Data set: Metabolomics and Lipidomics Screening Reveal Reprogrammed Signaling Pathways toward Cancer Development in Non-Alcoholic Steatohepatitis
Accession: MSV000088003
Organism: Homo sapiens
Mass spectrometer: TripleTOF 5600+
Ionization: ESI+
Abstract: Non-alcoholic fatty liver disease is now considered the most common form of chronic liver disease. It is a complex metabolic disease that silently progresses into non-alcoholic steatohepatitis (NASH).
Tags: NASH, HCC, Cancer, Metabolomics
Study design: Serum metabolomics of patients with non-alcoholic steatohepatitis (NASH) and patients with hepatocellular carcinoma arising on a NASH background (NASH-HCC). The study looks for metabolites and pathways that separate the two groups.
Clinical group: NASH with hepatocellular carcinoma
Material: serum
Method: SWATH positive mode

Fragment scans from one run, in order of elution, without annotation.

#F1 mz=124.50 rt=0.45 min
[55.055 32]
[58.065 67]
[59.050 62]
[65.040 38]
[69.071 25]
[73.066 52]
[81.071 27]
[91.055 31]
[118.087 100]
[121.028 27]

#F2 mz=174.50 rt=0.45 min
[55.054 35]
[91.054 31]
[97.966 31]
[115.053 29]
[149.022 100]
[153.067 28]
[161.098 39]
[163.038 37]
[163.111 37]
[170.097 40]

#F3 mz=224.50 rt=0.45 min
[129.069 27]
[145.099 18]
[149.024 40]
[159.064 22]
[177.127 20]
[205.158 100]
[206.162 29]
[217.191 25]
[219.176 32]
[220.180 42]

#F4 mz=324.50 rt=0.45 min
[57.069 35]
[112.896 53]
[149.023 41]
[197.929 48]
[207.100 60]
[265.187 46]
[283.039 35]
[289.234 78]
[307.244 54]
[317.119 100]

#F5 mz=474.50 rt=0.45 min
[147.064 26]
[221.085 24]
[341.018 86]
[342.019 21]
[369.120 20]
[429.088 51]
[430.084 20]
[445.122 100]
[446.118 38]
[447.119 27]

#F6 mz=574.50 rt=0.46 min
[112.897 78]
[114.892 53]
[221.085 77]
[222.086 68]
[223.078 47]
[336.686 94]
[338.696 51]
[372.120 53]
[535.188 100]
[551.202 83]

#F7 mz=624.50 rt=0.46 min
[221.083 15]
[267.001 10]
[281.052 11]
[355.071 48]
[356.073 15]
[357.071 11]
[610.184 100]
[611.191 54]
[612.181 41]
[613.178 17]

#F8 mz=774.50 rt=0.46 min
[112.895 22]
[334.701 22]
[336.697 32]
[341.031 24]
[488.557 24]
[503.117 33]
[562.543 25]
[758.219 96]
[759.236 100]
[760.222 29]

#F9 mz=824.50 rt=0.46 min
[112.898 75]
[338.689 43]
[472.557 51]
[484.531 64]
[486.569 59]
[524.532 54]
[616.472 44]
[624.620 44]
[750.333 48]
[810.455 100]

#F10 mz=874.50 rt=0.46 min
[112.896 70]
[114.894 42]
[336.689 59]
[524.505 31]
[560.489 100]
[671.445 35]
[714.334 41]
[729.416 27]
[744.315 37]
[814.254 29]

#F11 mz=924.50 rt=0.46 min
[112.894 46]
[692.392 75]
[694.392 68]
[708.349 57]
[714.347 46]
[906.260 91]
[907.282 69]
[908.270 47]
[912.140 77]
[922.002 100]

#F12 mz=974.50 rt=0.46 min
[112.895 41]
[484.575 39]
[694.368 56]
[710.355 44]
[712.347 31]
[856.194 62]
[918.170 53]
[932.143 100]
[967.193 33]
[972.205 29]
